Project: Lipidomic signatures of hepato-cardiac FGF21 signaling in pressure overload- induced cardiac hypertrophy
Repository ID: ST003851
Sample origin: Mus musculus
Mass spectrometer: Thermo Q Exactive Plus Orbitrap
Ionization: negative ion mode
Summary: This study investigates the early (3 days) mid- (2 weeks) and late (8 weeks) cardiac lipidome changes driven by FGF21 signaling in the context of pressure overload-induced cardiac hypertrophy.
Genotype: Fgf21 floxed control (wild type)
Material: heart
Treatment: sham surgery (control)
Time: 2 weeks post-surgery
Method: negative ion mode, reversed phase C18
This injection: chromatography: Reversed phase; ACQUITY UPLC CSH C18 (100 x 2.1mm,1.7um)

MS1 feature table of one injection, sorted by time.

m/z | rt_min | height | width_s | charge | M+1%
822.603 | 13.45 | 2.4e5 | 6 | 1 | 36
808.587 | 13.45 | 2.3e5 | 4 | - | -
904.516 | 13.45 | 1.9e5 | 5 | - | -
790.597 | 13.45 | 7.1e4 | 4 | - | -
784.588 | 13.46 | 1.4e5 | 12 | 1 | 55
595.041 | 13.46 | 6.6e4 | 10 | - | -
700.611 | 13.48 | 2.2e5 | 3 | - | -
816.593 | 13.48 | 2.1e5 | 4 | - | -
503.016 | 13.50 | 8.8e4 | 57 | - | -
619.022 | 13.50 | 8.4e4 | 59 | - | -
445.012 | 13.50 | 8.1e4 | 75 | - | -
918.624 | 13.50 | 7.2e4 | 9 | - | -
409.031 | 13.50 | 7.1e4 | 12 | - | -
863.687 | 13.51 | 3.0e5 | 6 | 1 | 83
844.644 | 13.51 | 2.1e5 | 7 | - | -
152.996 | 13.51 | 1.1e5 | 25 | - | -
661.032 | 13.51 | 1.0e5 | 15 | - | -
187.097 | 13.51 | 9.3e4 | 79 | - | -
677.546 | 13.51 | 8.5e4 | 9 | - | -
219.004 | 13.51 | 7.7e4 | 14 | - | -
183.006 | 13.51 | 7.2e4 | 76 | - | -
870.663 | 13.51 | 6.7e4 | 7 | - | -
565.012 | 13.51 | 6.6e4 | 43 | - | -
567.028 | 13.51 | 6.5e4 | 37 | - | -
422.328 | 13.51 | 6.4e4 | 14 | - | -
164.996 | 13.52 | 7.9e4 | 23 | - | -
493.050 | 13.52 | 7.3e4 | 22 | - | -
216.992 | 13.52 | 7.0e4 | 72 | - | -
597.055 | 13.52 | 6.7e4 | 25 | - | -
260.999 | 13.52 | 6.5e4 | 31 | - | -
686.577 | 13.53 | 2.1e5 | 3 | 1 | 39
884.695 | 13.53 | 1.7e5 | 3 | - | -
850.610 | 13.53 | 9.4e4 | 5 | - | -
543.047 | 13.53 | 9.2e4 | 56 | - | -
224.995 | 13.53 | 7.8e4 | 96 | - | -
381.000 | 13.53 | 7.3e4 | 20 | - | -
252.991 | 13.53 | 7.2e4 | 82 | - | -
929.522 | 13.53 | 6.9e4 | 4 | - | -
854.503 | 13.55 | 1.9e5 | 3 | 1 | 44
495.029 | 13.55 | 8.6e4 | 40 | - | -
445.032 | 13.55 | 7.9e4 | 26 | - | -
845.647 | 13.55 | 7.8e4 | 7 | - | -
531.027 | 13.55 | 7.8e4 | 81 | - | -
245.004 | 13.55 | 7.8e4 | 4 | - | -
435.028 | 13.55 | 6.9e4 | 9 | - | -
877.629 | 13.55 | 6.5e4 | 8 | - | -
563.016 | 13.55 | 6.4e4 | 23 | - | -
872.618 | 13.56 | 2.8e5 | 4 | 1 | 55
769.624 | 13.56 | 2.3e5 | 4 | 1 | 45
259.001 | 13.56 | 1.9e5 | 67 | - | -
883.693 | 13.56 | 1.8e5 | 5 | - | -
903.507 | 13.56 | 1.7e5 | 5 | - | -
1009.569 | 13.56 | 1.0e5 | 7 | 1 | 58
792.592 | 13.56 | 9.7e4 | 7 | - | -
902.507 | 13.56 | 7.9e4 | 4 | - | -
1008.570 | 13.56 | 6.5e4 | 7 | - | -
816.593 | 13.56 | 2.9e5 | 4 | 1 | 57
974.617 | 13.56 | 9.2e4 | 7 | 1 | 77
832.610 | 13.58 | 2.5e5 | 15 | - | -
355.020 | 13.58 | 1.7e5 | 65 | - | -
702.572 | 13.58 | 1.0e5 | 3 | - | -
295.002 | 13.58 | 7.8e4 | 68 | - | -
485.025 | 13.58 | 6.7e4 | 82 | - | -
743.609 | 13.59 | 2.6e5 | 4 | 1 | 43
870.625 | 13.59 | 1.6e5 | 19 | 1 | 62
212.997 | 13.59 | 8.5e4 | 14 | - | -
1213.767 | 13.59 | 7.2e4 | 12 | - | -
281.006 | 13.59 | 6.8e4 | 55 | - | -
389.006 | 13.60 | 7.7e4 | 80 | - | -
581.044 | 13.60 | 7.1e4 | 21 | - | -
633.037 | 13.60 | 6.9e4 | 61 | - | -
936.672 | 13.62 | 1.3e5 | 8 | 1 | 69
194.988 | 13.62 | 9.6e4 | 80 | - | -
851.565 | 13.62 | 7.6e4 | 8 | - | -
365.025 | 13.62 | 7.6e4 | 53 | - | -
320.998 | 13.62 | 7.6e4 | 81 | - | -
541.031 | 13.62 | 7.3e4 | 21 | - | -
692.494 | 13.63 | 3.3e5 | 4 | - | -
156.980 | 13.63 | 2.8e5 | 34 | - | -
750.557 | 13.63 | 2.4e5 | 4 | - | -
910.656 | 13.63 | 1.3e5 | 6 | 1 | 63
300.992 | 13.63 | 1.2e5 | 52 | - | -
176.997 | 13.63 | 1.1e5 | 55 | - | -
429.037 | 13.63 | 8.7e4 | 95 | - | -
257.005 | 13.63 | 8.7e4 | 66 | - | -
238.995 | 13.63 | 8.3e4 | 35 | - | -
511.040 | 13.63 | 8.0e4 | 55 | - | -
298.996 | 13.63 | 7.7e4 | 9 | - | -
597.019 | 13.63 | 7.3e4 | 185 | - | -
224.998 | 13.63 | 7.1e4 | 34 | - | -
571.041 | 13.63 | 6.9e4 | 33 | - | -
266.990 | 13.63 | 6.5e4 | 7 | - | -
160.973 | 13.65 | 1.7e5 | 67 | - | -
1072.739 | 13.65 | 1.2e5 | 4 | 1 | 74
437.023 | 13.65 | 1.2e5 | 64 | - | -
894.625 | 13.65 | 1.1e5 | 6 | - | -
453.018 | 13.65 | 8.0e4 | 205 | - | -
609.039 | 13.65 | 7.2e4 | 15 | - | -
258.901 | 13.66 | 3.0e5 | 10 | - | -
670.600 | 13.66 | 2.4e5 | 5 | 1 | 40
921.517 | 13.66 | 2.1e5 | 4 | 1 | 57
872.513 | 13.66 | 1.9e5 | 5 | 1 | 65
871.664 | 13.66 | 1.7e5 | 4 | - | -
218.988 | 13.66 | 1.3e5 | 6 | - | -
264.991 | 13.66 | 9.1e4 | 30 | - | -
920.519 | 13.66 | 8.1e4 | 4 | - | -
727.585 | 13.66 | 6.7e4 | 10 | - | -
491.034 | 13.66 | 6.4e4 | 10 | - | -
682.600 | 13.68 | 1.7e5 | 4 | - | -
245.004 | 13.68 | 7.8e4 | 12 | - | -
680.576 | 13.70 | 2.9e5 | 4 | - | -
818.630 | 13.70 | 1.9e5 | 4 | 1 | 53
287.013 | 13.70 | 6.5e4 | 56 | - | -
742.577 | 13.71 | 1.4e5 | 8 | 1 | 49
162.998 | 13.71 | 1.0e5 | 78 | - | -
197.002 | 13.71 | 9.8e4 | 219 | - | -
204.989 | 13.71 | 8.0e4 | 196 | - | -
521.044 | 13.71 | 6.6e4 | 17 | - | -
545.043 | 13.71 | 6.5e4 | 33 | - | -
656.557 | 13.73 | 2.6e5 | 4 | 1 | 61
686.577 | 13.73 | 2.4e5 | 3 | 1 | 45
776.573 | 13.73 | 2.3e5 | 4 | - | -
159.978 | 13.73 | 2.2e5 | 32 | - | -
618.585 | 13.73 | 2.1e5 | 4 | 1 | 48
226.995 | 13.73 | 1.6e5 | 81 | - | -
333.019 | 13.73 | 1.3e5 | 14 | - | -
198.864 | 13.73 | 8.6e4 | 8 | - | -
212.997 | 13.73 | 8.2e4 | 5 | - | -
236.995 | 13.73 | 7.8e4 | 39 | - | -
537.018 | 13.73 | 7.3e4 | 38 | - | -
433.049 | 13.73 | 6.8e4 | 94 | - | -
489.018 | 13.73 | 6.5e4 | 15 | - | -
413.026 | 13.73 | 6.4e4 | 41 | - | -
792.593 | 13.74 | 1.2e5 | 3 | - | -
283.001 | 13.74 | 1.2e5 | 176 | - | -
230.988 | 13.74 | 1.0e5 | 53 | - | -
215.845 | 13.74 | 9.0e4 | 5 | - | -
399.027 | 13.74 | 7.4e4 | 32 | - | -
621.038 | 13.74 | 6.8e4 | 24 | - | -
475.022 | 13.74 | 6.4e4 | 50 | - | -
201.858 | 13.75 | 2.0e5 | 10 | - | -
697.050 | 13.75 | 6.8e4 | 23 | - | -
401.043 | 13.75 | 6.6e4 | 58 | - | -
726.582 | 13.76 | 1.7e5 | 11 | - | -
1004.728 | 13.76 | 9.8e4 | 3 | - | -
948.673 | 13.76 | 8.3e4 | 4 | 1 | 62
371.015 | 13.76 | 8.1e4 | 89 | - | -
187.106 | 13.76 | 6.9e4 | 53 | - | -
276.992 | 13.77 | 9.1e4 | 111 | - | -
993.608 | 13.81 | 3.2e5 | 6 | - | -
785.646 | 13.81 | 2.7e5 | 6 | 1 | 65
220.887 | 13.81 | 2.3e5 | 5 | - | -
785.658 | 13.81 | 2.3e5 | 6 | 1 | 44
825.623 | 13.81 | 1.6e5 | 5 | - | -
597.056 | 13.81 | 6.5e4 | 40 | - | -
874.655 | 13.82 | 2.6e5 | 9 | 1 | 64
695.505 | 13.82 | 1.9e5 | 24 | 1 | 42
626.549 | 13.82 | 6.9e4 | 13 | - | -
856.624 | 13.84 | 3.0e5 | 4 | 1 | 49
751.567 | 13.84 | 2.4e5 | 7 | - | -
1024.739 | 13.84 | 1.5e5 | 5 | 1 | 65
206.942 | 13.84 | 1.2e5 | 52 | - | -
849.643 | 13.84 | 7.8e4 | 8 | - | -
245.004 | 13.84 | 6.9e4 | 11 | - | -
477.018 | 13.84 | 6.5e4 | 44 | - | -
799.607 | 13.85 | 2.4e5 | 4 | 1 | 25
669.580 | 13.85 | 2.0e5 | 4 | - | -
201.940 | 13.85 | 1.9e5 | 83 | - | -
291.008 | 13.85 | 1.5e5 | 64 | - | -
469.030 | 13.85 | 1.1e5 | 203 | - | -
754.565 | 13.85 | 9.1e4 | 3 | - | -
159.893 | 13.85 | 8.3e4 | 56 | - | -
591.028 | 13.85 | 6.4e4 | 42 | - | -
204.940 | 13.86 | 2.7e5 | 116 | - | -
203.940 | 13.86 | 1.2e5 | 108 | - | -
1050.755 | 13.86 | 9.1e4 | 4 | - | -
860.618 | 13.87 | 2.0e5 | 4 | 1 | 52
752.571 | 13.87 | 1.4e5 | 7 | - | -
200.939 | 13.87 | 1.1e5 | 96 | - | -
1056.741 | 13.87 | 1.0e5 | 9 | 1 | 81
212.910 | 13.88 | 3.2e5 | 16 | - | -
1180.796 | 13.88 | 2.4e5 | 4 | 1 | 63
858.625 | 13.90 | 1.3e5 | 16 | 1 | 59
727.622 | 13.91 | 1.4e5 | 3 | - | -
215.845 | 13.91 | 1.2e5 | 14 | - | -
757.624 | 13.91 | 8.6e4 | 4 | - | -
190.887 | 13.91 | 6.4e4 | 76 | - | -
792.583 | 13.93 | 3.0e5 | 4 | - | -
391.002 | 13.93 | 1.0e5 | 59 | - | -
212.997 | 13.94 | 8.1e4 | 10 | - | -
896.641 | 13.94 | 6.5e4 | 7 | - | -
642.561 | 13.95 | 3.3e5 | 3 | 1 | 48
786.603 | 13.95 | 3.1e5 | 6 | 1 | 45
243.899 | 13.95 | 3.1e5 | 11 | - | -
720.577 | 13.95 | 1.6e5 | 4 | - | -
760.588 | 13.95 | 1.2e5 | 4 | - | -
268.986 | 13.95 | 7.3e4 | 64 | - | -
245.004 | 13.95 | 7.2e4 | 5 | - | -
808.625 | 13.97 | 2.1e5 | 5 | 1 | 49
846.661 | 13.97 | 1.7e5 | 8 | 1 | 48
1055.735 | 13.97 | 1.4e5 | 4 | - | -
245.895 | 13.97 | 1.2e5 | 10 | - | -
701.606 | 13.97 | 1.2e5 | 7 | 1 | 44
277.875 | 13.97 | 7.3e4 | 12 | - | -
820.646 | 13.98 | 2.5e5 | 10 | 1 | 46
401.881 | 13.98 | 1.3e5 | 10 | - | -
856.518 | 13.98 | 7.8e4 | 4 | - | -
340.941 | 13.98 | 6.5e4 | 11 | - | -
198.864 | 13.99 | 2.5e5 | 11 | - | -
259.901 | 13.99 | 1.8e5 | 11 | - | -
243.953 | 13.99 | 1.7e5 | 11 | - | -
199.850 | 13.99 | 1.5e5 | 12 | - | -
244.897 | 13.99 | 1.5e5 | 10 | - | -
202.856 | 13.99 | 1.4e5 | 10 | - | -
217.878 | 13.99 | 1.1e5 | 10 | - | -
190.858 | 13.99 | 9.3e4 | 11 | - | -
824.620 | 13.99 | 9.2e4 | 4 | - | -
289.012 | 13.99 | 6.7e4 | 68 | - | -
704.621 | 14.01 | 3.2e5 | 3 | 1 | 44
988.678 | 14.01 | 2.6e5 | 3 | 1 | 66
893.669 | 14.01 | 2.1e5 | 3 | 1 | 82
782.608 | 14.01 | 1.9e5 | 8 | 1 | 54
832.626 | 14.01 | 1.7e5 | 6 | 1 | 57
818.599 | 14.01 | 1.0e5 | 3 | 1 | 68
192.855 | 14.01 | 7.4e4 | 10 | - | -
161.912 | 14.03 | 8.1e4 | 11 | - | -
836.619 | 14.04 | 2.9e5 | 4 | 1 | 53
1018.744 | 14.04 | 2.2e5 | 3 | 1 | 46
746.593 | 14.04 | 2.1e5 | 7 | 1 | 46
900.672 | 14.04 | 1.7e5 | 7 | 1 | 64
670.573 | 14.04 | 1.3e5 | 3 | - | -
790.588 | 14.04 | 1.2e5 | 3 | - | -
691.568 | 14.04 | 1.0e5 | 6 | - | -
256.906 | 14.04 | 8.9e4 | 11 | - | -
962.688 | 14.05 | 2.3e5 | 5 | 1 | 52
848.696 | 14.05 | 2.1e5 | 5 | 1 | 32
219.832 | 14.05 | 1.3e5 | 11 | - | -
212.997 | 14.05 | 7.9e4 | 3 | - | -
732.594 | 14.06 | 1.0e5 | 4 | - | -
245.004 | 14.06 | 7.8e4 | 8 | - | -
885.708 | 14.07 | 3.2e5 | 4 | 1 | 57
373.011 | 14.07 | 1.5e5 | 81 | - | -
611.034 | 14.08 | 7.1e4 | 56 | - | -
1100.771 | 14.10 | 3.3e5 | 4 | 1 | 72
890.678 | 14.10 | 9.3e4 | 12 | - | -
397.031 | 14.10 | 6.9e4 | 56 | - | -
1007.624 | 14.11 | 2.9e5 | 7 | - | -
244.985 | 14.11 | 8.2e4 | 80 | - | -
340.860 | 14.11 | 8.0e4 | 12 | - | -
1000.739 | 14.12 | 2.2e5 | 5 | 1 | 64
186.998 | 14.12 | 1.0e5 | 96 | - | -
634.562 | 14.12 | 7.3e4 | 12 | - | -
931.622 | 14.12 | 6.5e4 | 5 | - | -
862.656 | 14.13 | 3.1e5 | 8 | 1 | 52
799.673 | 14.13 | 2.2e5 | 6 | 1 | 60
808.624 | 14.13 | 1.8e5 | 7 | 1 | 73
1026.755 | 14.13 | 1.4e5 | 7 | 1 | 86
812.620 | 14.13 | 1.3e5 | 4 | - | -
714.609 | 14.13 | 1.1e5 | 3 | - | -
212.997 | 14.13 | 8.6e4 | 10 | - | -
543.047 | 14.13 | 7.0e4 | 65 | - | -
507.029 | 14.13 | 6.6e4 | 72 | - | -
220.984 | 14.15 | 8.3e4 | 165 | - | -
619.021 | 14.15 | 6.7e4 | 54 | - | -
459.028 | 14.16 | 7.3e4 | 24 | - | -
781.615 | 14.17 | 1.1e5 | 8 | - | -
198.941 | 14.18 | 1.7e5 | 81 | - | -
218.988 | 14.19 | 1.8e5 | 43 | - | -
624.595 | 14.19 | 6.7e4 | 3 | - | -
493.013 | 14.19 | 6.6e4 | 12 | - | -
760.608 | 14.21 | 3.4e5 | 5 | 1 | 50
872.640 | 14.21 | 2.8e5 | 16 | - | -
771.639 | 14.21 | 1.7e5 | 5 | - | -
1076.770 | 14.21 | 1.4e5 | 6 | - | -
938.687 | 14.21 | 1.3e5 | 6 | 1 | 64
315.008 | 14.21 | 8.5e4 | 192 | - | -
812.608 | 14.22 | 2.1e5 | 5 | 1 | 47
774.603 | 14.22 | 1.6e5 | 5 | - | -
1033.749 | 14.22 | 1.4e5 | 5 | 1 | 46
308.998 | 14.22 | 1.1e5 | 82 | - | -
533.043 | 14.22 | 8.7e4 | 287 | - | -
223.019 | 14.22 | 7.8e4 | 230 | - | -
784.624 | 14.24 | 1.4e5 | 4 | - | -
487.021 | 14.24 | 1.0e5 | 86 | - | -
423.008 | 14.24 | 1.0e5 | 53 | - | -
152.996 | 14.24 | 9.9e4 | 27 | - | -
395.016 | 14.24 | 9.4e4 | 15 | - | -
455.014 | 14.24 | 9.2e4 | 41 | - | -
332.999 | 14.24 | 8.9e4 | 22 | - | -
353.005 | 14.24 | 8.6e4 | 76 | - | -
453.018 | 14.24 | 7.5e4 | 11 | - | -
385.031 | 14.24 | 7.4e4 | 41 | - | -
481.030 | 14.24 | 7.4e4 | 60 | - | -
347.014 | 14.24 | 7.4e4 | 46 | - | -
431.033 | 14.24 | 7.0e4 | 36 | - | -
527.035 | 14.24 | 6.9e4 | 25 | - | -
245.004 | 14.24 | 6.9e4 | 7 | - | -
182.986 | 14.24 | 6.8e4 | 52 | - | -
231.005 | 14.24 | 6.7e4 | 25 | - | -
284.997 | 14.24 | 6.5e4 | 81 | - | -
778.588 | 14.26 | 2.8e5 | 4 | 1 | 43
620.601 | 14.26 | 2.7e5 | 4 | - | -
341.005 | 14.26 | 1.4e5 | 83 | - | -
180.988 | 14.26 | 1.4e5 | 168 | - | -
873.644 | 14.26 | 1.4e5 | 16 | - | -
620.591 | 14.26 | 1.4e5 | 4 | - | -
277.011 | 14.26 | 8.6e4 | 9 | - | -
427.021 | 14.26 | 8.5e4 | 16 | - | -
240.990 | 14.26 | 8.0e4 | 36 | - | -
505.012 | 14.26 | 7.7e4 | 71 | - | -
661.032 | 14.26 | 7.5e4 | 26 | - | -
212.997 | 14.26 | 7.2e4 | 7 | - | -
331.003 | 14.26 | 6.7e4 | 21 | - | -
307.003 | 14.26 | 6.5e4 | 35 | - | -
409.031 | 14.26 | 6.5e4 | 44 | - | -
473.005 | 14.26 | 6.5e4 | 193 | - | -
525.056 | 14.26 | 6.4e4 | 44 | - | -
873.680 | 14.27 | 2.3e5 | 4 | 1 | 56
846.660 | 14.27 | 1.6e5 | 4 | 1 | 46
1057.750 | 14.28 | 3.1e5 | 4 | 1 | 75
718.637 | 14.29 | 1.4e5 | 3 | - | -
876.651 | 14.32 | 1.6e5 | 4 | 1 | 50
714.609 | 14.32 | 1.4e5 | 3 | - | -
760.608 | 14.33 | 2.6e5 | 3 | 1 | 41
804.605 | 14.33 | 1.4e5 | 3 | - | -
684.588 | 14.33 | 1.0e5 | 3 | - | -
1084.773 | 14.33 | 6.7e4 | 6 | - | -
245.004 | 14.33 | 6.4e4 | 6 | - | -
862.712 | 14.34 | 2.8e5 | 6 | 1 | 26
857.677 | 14.34 | 1.1e5 | 19 | - | -
984.745 | 14.35 | 1.5e5 | 5 | 1 | 61
367.020 | 14.35 | 6.7e4 | 90 | - | -
670.583 | 14.35 | 6.4e4 | 2 | - | -
212.997 | 14.36 | 7.2e4 | 5 | - | -
724.539 | 14.39 | 6.8e4 | 8 | - | -
212.997 | 14.40 | 9.2e4 | 6 | - | -
694.638 | 14.43 | 2.9e5 | 3 | 1 | 52
876.670 | 14.43 | 9.7e4 | 5 | 1 | 49
245.004 | 14.44 | 6.5e4 | 12 | - | -
782.599 | 14.46 | 1.1e5 | 3 | - | -
199.850 | 14.47 | 2.7e5 | 15 | - | -
902.688 | 14.47 | 8.6e4 | 11 | 1 | 46
861.707 | 14.48 | 8.2e4 | 8 | - | -
820.615 | 14.49 | 1.3e5 | 4 | - | -
729.638 | 14.52 | 8.2e4 | 4 | - | -
784.624 | 14.54 | 2.2e5 | 6 | 1 | 57
852.650 | 14.54 | 1.5e5 | 6 | 1 | 45
814.635 | 14.56 | 3.0e5 | 4 | 1 | 63
637.590 | 14.56 | 2.7e5 | 10 | 1 | 47
342.856 | 14.56 | 2.6e5 | 5 | - | -
172.829 | 14.56 | 2.5e5 | 5 | - | -
192.928 | 14.56 | 2.2e5 | 38 | - | -
758.608 | 14.56 | 2.0e5 | 6 | 1 | 39
219.875 | 14.56 | 1.8e5 | 10 | - | -
256.907 | 14.56 | 1.5e5 | 21 | - | -
216.846 | 14.56 | 1.4e5 | 5 | - | -
694.636 | 14.56 | 1.3e5 | 3 | - | -
220.832 | 14.56 | 1.3e5 | 8 | - | -
343.853 | 14.56 | 1.2e5 | 5 | - | -
194.853 | 14.56 | 1.1e5 | 6 | - | -
174.828 | 14.56 | 1.0e5 | 4 | - | -
314.866 | 14.56 | 9.5e4 | 16 | - | -
671.467 | 14.56 | 9.3e4 | 23 | - | -
230.793 | 14.56 | 9.3e4 | 4 | - | -
213.910 | 14.56 | 8.6e4 | 6 | - | -
157.900 | 14.56 | 8.2e4 | 6 | - | -
610.562 | 14.56 | 7.2e4 | 8 | - | -
199.864 | 14.56 | 7.2e4 | 9 | - | -
719.467 | 14.56 | 6.8e4 | 42 | - | -
229.861 | 14.56 | 6.5e4 | 12 | - | -
325.185 | 14.58 | 3.4e5 | 7 | 1 | 18
1054.787 | 14.58 | 3.2e5 | 4 | 1 | 76
202.856 | 14.58 | 3.0e5 | 6 | - | -
1035.766 | 14.58 | 3.0e5 | 5 | 1 | 74
168.835 | 14.58 | 2.9e5 | 5 | - | -
941.523 | 14.58 | 2.6e5 | 4 | - | -
340.941 | 14.58 | 2.4e5 | 5 | - | -
217.900 | 14.58 | 2.3e5 | 5 | - | -
244.961 | 14.58 | 2.3e5 | 4 | - | -
341.858 | 14.58 | 2.3e5 | 5 | - | -
155.864 | 14.58 | 2.2e5 | 6 | - | -
301.956 | 14.58 | 2.0e5 | 7 | - | -
939.523 | 14.58 | 2.0e5 | 4 | 1 | 79
938.523 | 14.58 | 1.9e5 | 4 | - | -
197.851 | 14.58 | 1.8e5 | 7 | - | -
167.833 | 14.58 | 1.8e5 | 4 | - | -
581.527 | 14.58 | 1.6e5 | 7 | - | -
228.796 | 14.58 | 1.6e5 | 4 | - | -
195.854 | 14.58 | 1.5e5 | 7 | - | -
340.860 | 14.58 | 1.3e5 | 5 | - | -
895.557 | 14.58 | 1.3e5 | 4 | 1 | 86
307.905 | 14.58 | 1.2e5 | 6 | - | -
244.953 | 14.58 | 1.1e5 | 5 | - | -
156.897 | 14.58 | 1.0e5 | 4 | - | -
194.923 | 14.58 | 9.9e4 | 6 | - | -
173.881 | 14.58 | 9.7e4 | 8 | - | -
723.499 | 14.58 | 9.5e4 | 10 | - | -
185.910 | 14.58 | 8.9e4 | 4 | - | -
209.822 | 14.58 | 8.8e4 | 7 | - | -
172.831 | 14.58 | 8.7e4 | 4 | - | -
